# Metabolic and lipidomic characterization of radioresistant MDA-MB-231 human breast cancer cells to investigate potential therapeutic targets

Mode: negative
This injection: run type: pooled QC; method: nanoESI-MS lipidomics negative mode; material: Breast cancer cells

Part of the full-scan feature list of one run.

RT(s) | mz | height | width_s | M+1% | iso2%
35 | 833.5 | 3.1e3 | 8 | - | -
35 | 774.5 | 2.7e3 | 6 | - | -
35 | 792.4 | 2.3e3 | 5 | - | -
35 | 1040.0 | 2.3e3 | 1 | - | -
35 | 732.2 | 2.0e3 | 4 | - | -
35 | 1038.2 | 2.0e3 | 4 | - | -
35 | 883.8 | 1.9e3 | 1 | - | -
35 | 842.5 | 1.8e3 | 2 | - | -
35 | 628.6 | 1.6e3 | 1 | - | -
35 | 483.1 | 1.6e3 | 3 | - | -
36 | 533.1 | 3.1e3 | 7 | - | -
36 | 888.4 | 3.0e3 | 6 | - | -
36 | 626.2 | 2.8e3 | 10 | - | -
36 | 1014.5 | 2.5e3 | 8 | 70 | -
36 | 1013.7 | 2.1e3 | 3 | - | -
36 | 778.5 | 2.1e3 | 5 | - | -
36 | 548.7 | 1.9e3 | 4 | - | -
36 | 1087.3 | 1.9e3 | 2 | - | -
36 | 627.2 | 1.8e3 | 4 | - | -
36 | 1032.6 | 1.8e3 | 1 | - | -
36 | 822.5 | 1.8e3 | 2 | - | -
36 | 575.7 | 3.2e3 | 5 | - | -
36 | 633.3 | 2.5e3 | 5 | - | -
36 | 640.2 | 2.4e3 | 2 | - | -
36 | 598.6 | 2.2e3 | 6 | - | -
36 | 549.5 | 2.2e3 | 4 | - | -
36 | 840.5 | 2.1e3 | 4 | - | -
36 | 1042.8 | 2.0e3 | 4 | - | -
36 | 811.8 | 1.9e3 | 3 | - | -
36 | 1030.6 | 1.9e3 | 1 | - | -
36 | 835.6 | 4.7e3 | 9 | 79 | -
36 | 550.2 | 4.4e3 | 8 | - | -
36 | 511.1 | 4.3e3 | 6 | 53 | -
36 | 809.9 | 3.8e3 | 15 | - | -
36 | 596.7 | 3.7e3 | 2 | - | -
36 | 617.1 | 3.7e3 | 3 | - | -
36 | 816.4 | 2.9e3 | 4 | - | -
36 | 861.3 | 2.6e3 | 3 | 77 | -
36 | 624.0 | 2.4e3 | 6 | - | -
36 | 605.1 | 2.4e3 | 5 | - | -
36 | 633.8 | 2.3e3 | 4 | - | -
36 | 628.2 | 2.1e3 | 7 | - | -
36 | 1088.3 | 2.1e3 | 4 | 77 | -
36 | 717.7 | 1.7e3 | 1 | - | -
36 | 758.2 | 4.4e3 | 10 | 75 | -
36 | 718.7 | 4.2e3 | 1 | - | -
36 | 805.5 | 3.6e3 | 8 | - | -
36 | 634.1 | 3.0e3 | 11 | - | -
36 | 567.6 | 3.0e3 | 4 | - | -
36 | 804.5 | 2.8e3 | 13 | - | -
36 | 864.7 | 2.8e3 | 4 | 74 | -
36 | 841.4 | 2.0e3 | 4 | - | -
36 | 859.6 | 2.0e3 | 5 | - | -
36 | 1060.8 | 2.0e3 | 4 | - | -
36 | 648.2 | 2.0e3 | 4 | - | -
36 | 778.6 | 1.7e3 | 2 | - | -
36 | 647.2 | 1.6e3 | 4 | - | -
36 | 593.5 | 3.4e3 | 2 | - | -
36 | 580.6 | 2.9e3 | 2 | - | -
36 | 640.9 | 2.6e3 | 12 | - | -
36 | 846.6 | 2.0e3 | 3 | - | -
36 | 654.2 | 1.8e3 | 2 | - | -
36 | 1060.0 | 1.6e3 | 2 | - | -
36 | 1043.2 | 1.6e3 | 2 | - | -
36 | 574.3 | 1.6e3 | 3 | - | -
36 | 576.2 | 3.5e3 | 1 | - | -
36 | 1067.6 | 3.4e3 | 5 | - | -
36 | 746.6 | 2.6e3 | 4 | - | -
36 | 721.6 | 2.5e3 | 5 | - | -
36 | 642.1 | 2.3e3 | 12 | 63 | -
36 | 1037.2 | 2.2e3 | 4 | - | -
36 | 523.1 | 2.0e3 | 4 | - | -
36 | 1061.2 | 1.8e3 | 3 | - | -
36 | 1071.5 | 1.7e3 | 3 | - | -
36 | 613.9 | 3.7e3 | 4 | - | -
36 | 810.9 | 2.6e3 | 2 | - | -
36 | 1063.2 | 2.5e3 | 9 | - | -
36 | 872.4 | 2.1e3 | 1 | - | -
36 | 1036.8 | 2.1e3 | 3 | - | -
36 | 693.5 | 1.7e3 | 4 | - | -
36 | 838.6 | 1.7e3 | 3 | - | -
36 | 592.2 | 4.7e3 | 3 | - | -
36 | 600.1 | 2.9e3 | 4 | - | -
36 | 863.2 | 2.9e3 | 3 | - | -
36 | 911.5 | 2.4e3 | 3 | - | -
36 | 619.2 | 2.4e3 | 3 | 62 | -
36 | 1086.3 | 2.4e3 | 7 | - | -
36 | 1058.2 | 2.3e3 | 4 | - | -
36 | 783.4 | 2.3e3 | 2 | - | -
36 | 1031.7 | 1.9e3 | 2 | - | -
36 | 484.3 | 1.9e3 | 3 | - | -
36 | 777.8 | 1.9e3 | 1 | - | -
37 | 534.5 | 4.3e3 | 1 | - | -
37 | 551.8 | 2.8e3 | 3 | - | -
37 | 619.9 | 1.9e3 | 2 | - | -
37 | 606.7 | 4.6e3 | 5 | - | -
37 | 863.7 | 4.3e3 | 1 | - | -
37 | 834.4 | 4.0e3 | 10 | - | -
37 | 534.2 | 3.9e3 | 7 | - | -
37 | 593.2 | 3.8e3 | 3 | - | -
37 | 534.0 | 3.3e3 | 5 | - | -
37 | 820.4 | 2.4e3 | 3 | 70 | -
37 | 507.1 | 2.1e3 | 6 | - | -
37 | 623.1 | 2.1e3 | 6 | - | -
37 | 636.0 | 2.0e3 | 10 | - | -
37 | 836.9 | 1.8e3 | 2 | - | -
37 | 763.2 | 1.6e3 | 4 | - | -
37 | 631.9 | 2.7e3 | 5 | - | -
37 | 634.3 | 2.2e3 | 2 | - | -
37 | 548.1 | 2.1e3 | 7 | - | -
37 | 716.6 | 2.0e3 | 4 | - | -
37 | 512.2 | 2.0e3 | 3 | - | -
37 | 751.7 | 1.9e3 | 3 | - | -
37 | 548.0 | 1.7e3 | 3 | - | -
37 | 831.5 | 3.1e3 | 5 | - | -
37 | 749.5 | 2.7e3 | 5 | - | -
37 | 746.4 | 2.6e3 | 6 | - | -
37 | 646.1 | 2.3e3 | 2 | - | -
37 | 1070.1 | 2.0e3 | 3 | - | -
37 | 1059.5 | 2.0e3 | 6 | - | -
37 | 817.4 | 1.9e3 | 3 | - | -
37 | 576.1 | 4.3e3 | 6 | - | -
37 | 809.0 | 4.1e3 | 7 | - | -
37 | 551.1 | 3.6e3 | 12 | - | -
37 | 577.1 | 3.5e3 | 13 | - | -
37 | 883.5 | 2.9e3 | 5 | - | -
37 | 1085.0 | 2.4e3 | 5 | - | -
37 | 744.6 | 2.2e3 | 3 | - | -
37 | 774.7 | 2.1e3 | 2 | - | -
37 | 746.8 | 1.9e3 | 1 | - | -
37 | 1059.1 | 1.8e3 | 2 | - | -
37 | 532.6 | 1.7e3 | 2 | - | -
37 | 771.8 | 1.7e3 | 3 | 78 | -
37 | 836.5 | 3.6e3 | 3 | - | -
37 | 599.9 | 3.4e3 | 9 | - | -
37 | 835.2 | 3.3e3 | 2 | 84 | -
37 | 552.2 | 3.1e3 | 6 | - | -
37 | 889.5 | 2.6e3 | 5 | - | -
37 | 550.5 | 2.3e3 | 1 | - | -
37 | 764.6 | 2.3e3 | 3 | - | -
37 | 638.2 | 2.2e3 | 13 | - | -
37 | 625.0 | 2.2e3 | 8 | - | -
37 | 742.5 | 1.9e3 | 3 | - | -
37 | 1094.5 | 1.7e3 | 2 | - | -
37 | 793.5 | 1.7e3 | 4 | - | -
37 | 557.0 | 4.1e3 | 8 | - | -
37 | 579.8 | 3.8e3 | 4 | - | -
37 | 722.5 | 2.8e3 | 5 | 63 | -
37 | 862.0 | 2.2e3 | 1 | - | -
37 | 649.0 | 1.9e3 | 2 | - | -
37 | 1060.0 | 1.9e3 | 3 | - | -
37 | 1083.5 | 1.8e3 | 2 | - | -
37 | 830.7 | 1.8e3 | 3 | - | -
37 | 641.7 | 1.6e3 | 2 | - | -
37 | 624.7 | 1.6e3 | 1 | - | -
37 | 656.8 | 1.6e3 | 3 | - | -
38 | 816.5 | 2.7e3 | 3 | - | -
38 | 791.6 | 2.6e3 | 2 | - | -
38 | 719.8 | 2.6e3 | 1 | 60 | -
38 | 864.6 | 2.5e3 | 2 | - | -
38 | 1062.8 | 2.3e3 | 5 | - | -
38 | 1086.6 | 2.1e3 | 2 | - | -
38 | 1044.3 | 1.8e3 | 2 | 88 | -
38 | 813.8 | 1.8e3 | 4 | - | -
38 | 782.1 | 1.7e3 | 3 | - | -
38 | 830.0 | 1.6e3 | 1 | - | -
38 | 593.2 | 3.1e3 | 3 | - | -
38 | 1065.7 | 2.7e3 | 2 | - | -
38 | 599.0 | 2.7e3 | 9 | - | -
38 | 576.4 | 2.5e3 | 3 | - | -
38 | 1039.8 | 2.4e3 | 2 | - | -
38 | 762.8 | 2.1e3 | 4 | - | -
38 | 811.5 | 2.0e3 | 3 | - | -
38 | 1093.6 | 1.9e3 | 3 | - | -
38 | 637.5 | 1.9e3 | 2 | - | -
38 | 570.2 | 1.8e3 | 3 | - | -
38 | 860.5 | 1.8e3 | 1 | - | -
38 | 1013.7 | 1.7e3 | 2 | - | -
38 | 602.0 | 1.7e3 | 3 | - | -
38 | 778.7 | 1.7e3 | 1 | - | -
38 | 509.2 | 4.3e3 | 3 | - | -
38 | 749.6 | 3.3e3 | 5 | - | -
38 | 640.0 | 2.8e3 | 1 | - | -
38 | 600.9 | 2.3e3 | 6 | - | -
38 | 637.9 | 2.2e3 | 5 | - | -
38 | 766.5 | 2.2e3 | 3 | - | -
38 | 1058.9 | 2.1e3 | 1 | - | -
38 | 717.7 | 1.9e3 | 1 | - | -
38 | 624.4 | 1.8e3 | 2 | - | -
38 | 830.5 | 1.7e3 | 7 | - | -
38 | 886.7 | 4.4e3 | 3 | - | -
38 | 1066.9 | 3.4e3 | 11 | - | -
38 | 805.6 | 3.3e3 | 11 | - | -
38 | 626.3 | 2.4e3 | 4 | - | -
38 | 1011.6 | 2.4e3 | 2 | 95 | -
38 | 830.8 | 2.2e3 | 10 | - | -
38 | 666.2 | 2.0e3 | 2 | - | -
38 | 1076.6 | 1.7e3 | 1 | - | -
38 | 758.5 | 3.8e3 | 8 | - | -
38 | 1065.2 | 2.7e3 | 8 | - | -
38 | 639.2 | 2.7e3 | 4 | - | -
38 | 837.5 | 2.5e3 | 12 | - | -
38 | 637.0 | 2.3e3 | 9 | - | -
38 | 862.5 | 2.0e3 | 3 | - | -
38 | 553.1 | 1.9e3 | 4 | - | -
38 | 1035.4 | 1.7e3 | 1 | - | -
38 | 1084.2 | 1.6e3 | 2 | - | -
38 | 614.1 | 3.9e3 | 14 | - | -
38 | 578.8 | 3.3e3 | 14 | - | -
38 | 579.2 | 3.1e3 | 5 | - | -
38 | 837.7 | 2.9e3 | 2 | - | -
38 | 548.9 | 2.4e3 | 13 | - | -
38 | 507.2 | 2.4e3 | 1 | - | -
38 | 864.8 | 2.3e3 | 2 | - | -
38 | 764.4 | 2.1e3 | 7 | 55 | -
38 | 745.8 | 1.9e3 | 2 | - | -
38 | 984.6 | 1.8e3 | 1 | - | -
38 | 1015.5 | 1.7e3 | 3 | - | -
38 | 1037.7 | 1.7e3 | 1 | - | -
38 | 573.8 | 1.6e3 | 1 | - | -
38 | 810.1 | 3.7e3 | 8 | - | -
38 | 1067.2 | 3.3e3 | 8 | - | -
38 | 886.2 | 3.2e3 | 2 | - | -
38 | 609.6 | 3.1e3 | 1 | - | -
38 | 615.5 | 3.1e3 | 2 | - | -
38 | 791.4 | 2.6e3 | 9 | - | -
38 | 634.7 | 2.4e3 | 17 | - | -
38 | 1062.9 | 2.2e3 | 4 | - | -
38 | 783.2 | 2.1e3 | 4 | - | -
38 | 1029.7 | 2.0e3 | 2 | 57 | -
38 | 1035.8 | 1.8e3 | 5 | - | -
38 | 733.9 | 1.7e3 | 3 | - | -
38 | 577.7 | 4.0e3 | 4 | - | -
38 | 589.1 | 3.9e3 | 9 | - | -
38 | 790.0 | 3.4e3 | 6 | - | -
38 | 581.8 | 2.7e3 | 3 | - | -
38 | 1036.4 | 2.5e3 | 6 | - | -
38 | 621.1 | 1.9e3 | 8 | - | -
38 | 1087.2 | 1.9e3 | 3 | - | -
38 | 1059.2 | 1.9e3 | 1 | - | -
38 | 1043.6 | 1.8e3 | 2 | - | -
38 | 1034.4 | 1.8e3 | 6 | - | -
38 | 621.4 | 1.8e3 | 1 | - | -
38 | 643.0 | 1.6e3 | 3 | - | -
39 | 808.4 | 3.7e3 | 2 | - | -
39 | 581.0 | 3.5e3 | 7 | - | -
39 | 640.1 | 3.0e3 | 7 | - | -
39 | 1041.1 | 2.3e3 | 3 | - | -
39 | 1060.6 | 2.0e3 | 4 | 93 | -
39 | 636.3 | 1.8e3 | 2 | - | -
39 | 1070.2 | 1.8e3 | 4 | - | -
39 | 1085.4 | 1.6e3 | 2 | - | -
39 | 1055.8 | 1.6e3 | 2 | - | -
39 | 808.5 | 4.5e3 | 4 | - | -
39 | 579.0 | 3.8e3 | 9 | - | -
39 | 617.1 | 3.7e3 | 4 | - | -
39 | 1038.8 | 2.6e3 | 2 | - | -
39 | 820.3 | 2.4e3 | 4 | - | -
39 | 1013.3 | 2.2e3 | 4 | - | -
39 | 811.1 | 2.0e3 | 2 | - | -
39 | 693.5 | 1.8e3 | 3 | - | -
39 | 607.8 | 4.7e3 | 9 | - | -
39 | 805.8 | 2.8e3 | 2 | - | -
39 | 623.2 | 2.2e3 | 11 | - | -
39 | 578.7 | 2.1e3 | 2 | - | -
39 | 1058.5 | 2.0e3 | 2 | - | -
39 | 1090.5 | 1.9e3 | 1 | - | -
39 | 484.4 | 1.8e3 | 2 | - | -
39 | 789.1 | 3.7e3 | 1 | - | -
39 | 549.9 | 3.6e3 | 3 | 48 | -
39 | 818.7 | 3.6e3 | 1 | - | -
39 | 606.0 | 3.0e3 | 6 | - | -
39 | 744.6 | 2.3e3 | 11 | - | -
39 | 812.4 | 2.1e3 | 1 | - | -
39 | 1034.6 | 1.9e3 | 2 | - | -
39 | 838.7 | 1.6e3 | 2 | - | -
39 | 1064.9 | 2.9e3 | 6 | - | -
39 | 805.3 | 2.9e3 | 1 | - | -
39 | 552.6 | 2.5e3 | 2 | - | -
39 | 812.2 | 2.2e3 | 11 | - | -
39 | 838.4 | 2.1e3 | 11 | - | -
39 | 840.5 | 1.9e3 | 1 | - | -
39 | 511.9 | 1.9e3 | 3 | - | -
39 | 763.4 | 1.9e3 | 4 | - | -
39 | 1058.0 | 1.9e3 | 4 | - | -
39 | 580.1 | 3.9e3 | 5 | - | -
39 | 775.5 | 3.3e3 | 7 | - | -
39 | 718.2 | 2.8e3 | 1 | - | -
39 | 1040.2 | 2.7e3 | 1 | - | -
39 | 766.5 | 2.7e3 | 5 | 63 | -
39 | 812.3 | 2.4e3 | 6 | - | -
39 | 1060.2 | 2.1e3 | 13 | - | -
39 | 574.0 | 1.8e3 | 1 | - | -
39 | 1014.8 | 1.7e3 | 2 | - | -
39 | 645.1 | 1.7e3 | 4 | - | -
39 | 558.2 | 4.4e3 | 8 | - | -
39 | 534.4 | 4.2e3 | 2 | - | -
39 | 719.6 | 4.0e3 | 7 | 50 | -
39 | 775.6 | 3.0e3 | 9 | - | -
39 | 1041.6 | 3.0e3 | 3 | - | -
39 | 792.4 | 2.7e3 | 4 | 63 | -
39 | 1069.8 | 2.3e3 | 2 | - | -
39 | 986.6 | 2.2e3 | 2 | - | -
39 | 648.4 | 2.2e3 | 1 | - | -
39 | 1015.4 | 2.1e3 | 2 | 61 | -
39 | 865.6 | 1.8e3 | 3 | - | -
39 | 654.2 | 1.7e3 | 1 | - | -
39 | 511.0 | 4.8e3 | 2 | - | -
39 | 1067.5 | 3.1e3 | 3 | - | -
39 | 846.3 | 1.8e3 | 2 | - | -
39 | 599.2 | 1.8e3 | 1 | - | -
40 | 761.5 | 4.6e3 | 3 | - | -
40 | 1039.5 | 2.6e3 | 6 | - | -
40 | 605.1 | 2.2e3 | 5 | - | -
40 | 622.2 | 2.0e3 | 6 | - | -
40 | 1089.2 | 2.0e3 | 2 | 89 | -
40 | 601.4 | 1.9e3 | 3 | - | -
40 | 1010.5 | 1.8e3 | 1 | - | -
40 | 718.7 | 4.6e3 | 2 | - | -
40 | 810.5 | 3.3e3 | 6 | - | -
40 | 630.2 | 3.0e3 | 10 | - | -
40 | 626.3 | 2.7e3 | 2 | - | -
40 | 1069.5 | 2.5e3 | 6 | - | -
40 | 628.2 | 2.0e3 | 6 | - | -
40 | 874.5 | 1.9e3 | 8 | - | -
40 | 784.3 | 3.8e3 | 9 | - | -
40 | 591.1 | 3.4e3 | 7 | - | -
40 | 1038.0 | 2.7e3 | 6 | - | -
40 | 745.7 | 2.4e3 | 1 | - | -
40 | 624.1 | 2.3e3 | 9 | - | -
40 | 642.1 | 2.3e3 | 13 | - | -
40 | 847.4 | 2.3e3 | 2 | - | -
40 | 911.6 | 2.1e3 | 3 | - | -
40 | 751.5 | 2.0e3 | 8 | - | -
40 | 1043.5 | 1.8e3 | 4 | - | -
40 | 654.4 | 1.7e3 | 5 | - | -
40 | 570.4 | 1.6e3 | 2 | - | -
40 | 612.8 | 4.6e3 | 9 | - | -
40 | 616.5 | 4.5e3 | 4 | - | -
40 | 576.0 | 3.7e3 | 4 | - | -
40 | 589.0 | 3.6e3 | 8 | - | -
40 | 776.5 | 2.8e3 | 6 | - | -
40 | 884.5 | 2.2e3 | 6 | - | -
40 | 1062.5 | 2.1e3 | 1 | - | -
40 | 778.5 | 2.0e3 | 9 | - | -
40 | 772.6 | 2.0e3 | 5 | - | -
40 | 871.8 | 2.0e3 | 2 | - | -
40 | 864.3 | 1.7e3 | 1 | - | -
40 | 1096.6 | 1.7e3 | 3 | - | -
40 | 522.9 | 1.7e3 | 2 | - | -
40 | 1011.6 | 1.7e3 | 1 | - | -
40 | 771.7 | 1.6e3 | 1 | - | -
40 | 590.1 | 4.2e3 | 6 | - | -
40 | 1063.5 | 2.6e3 | 10 | - | -
40 | 1085.8 | 2.1e3 | 10 | - | -
40 | 551.6 | 2.0e3 | 1 | - | -
40 | 1014.5 | 2.0e3 | 3 | - | -
40 | 626.9 | 1.9e3 | 1 | - | -
40 | 1088.5 | 1.9e3 | 10 | 99 | -
40 | 627.3 | 1.8e3 | 2 | - | -
40 | 817.3 | 1.6e3 | 1 | - | -
40 | 611.9 | 4.7e3 | 5 | - | -
40 | 582.1 | 4.7e3 | 6 | - | -
40 | 758.8 | 3.5e3 | 7 | - | -
40 | 591.8 | 3.4e3 | 2 | - | -
40 | 819.4 | 3.4e3 | 7 | - | -
40 | 630.6 | 3.3e3 | 14 | 60 | -
40 | 591.2 | 3.0e3 | 5 | - | -
40 | 864.5 | 3.0e3 | 5 | - | -
40 | 722.8 | 2.7e3 | 1 | 61 | -
40 | 844.4 | 2.7e3 | 10 | - | -
40 | 567.5 | 2.6e3 | 1 | - | -
40 | 810.9 | 2.5e3 | 8 | - | -
40 | 891.6 | 1.6e3 | 2 | - | -
40 | 1083.5 | 1.6e3 | 2 | - | -
40 | 560.6 | 4.6e3 | 2 | - | -
40 | 810.4 | 3.6e3 | 7 | - | -
40 | 640.0 | 3.3e3 | 3 | - | -
40 | 600.3 | 3.1e3 | 8 | - | -
40 | 598.2 | 2.5e3 | 1 | - | -
40 | 1091.0 | 2.0e3 | 3 | - | -
40 | 872.4 | 1.9e3 | 2 | - | -
40 | 1060.9 | 1.6e3 | 1 | - | -
40 | 567.2 | 4.5e3 | 7 | - | -
40 | 833.6 | 4.0e3 | 6 | - | -
40 | 576.0 | 3.9e3 | 2 | - | -
40 | 1068.5 | 3.5e3 | 6 | 64 | -
40 | 618.3 | 3.0e3 | 2 | - | -
40 | 1086.3 | 2.2e3 | 4 | - | -
40 | 599.2 | 2.2e3 | 1 | - | -
40 | 1043.4 | 1.7e3 | 1 | - | -
40 | 636.3 | 1.7e3 | 2 | - | -
41 | 761.0 | 4.5e3 | 1 | - | -
41 | 590.7 | 2.9e3 | 1 | - | -
41 | 818.9 | 2.9e3 | 1 | - | -
41 | 750.7 | 2.7e3 | 3 | - | -
41 | 1064.1 | 2.3e3 | 2 | - | -
41 | 742.6 | 2.0e3 | 4 | - | -
41 | 842.5 | 1.9e3 | 2 | - | -
41 | 659.6 | 1.7e3 | 2 | - | -
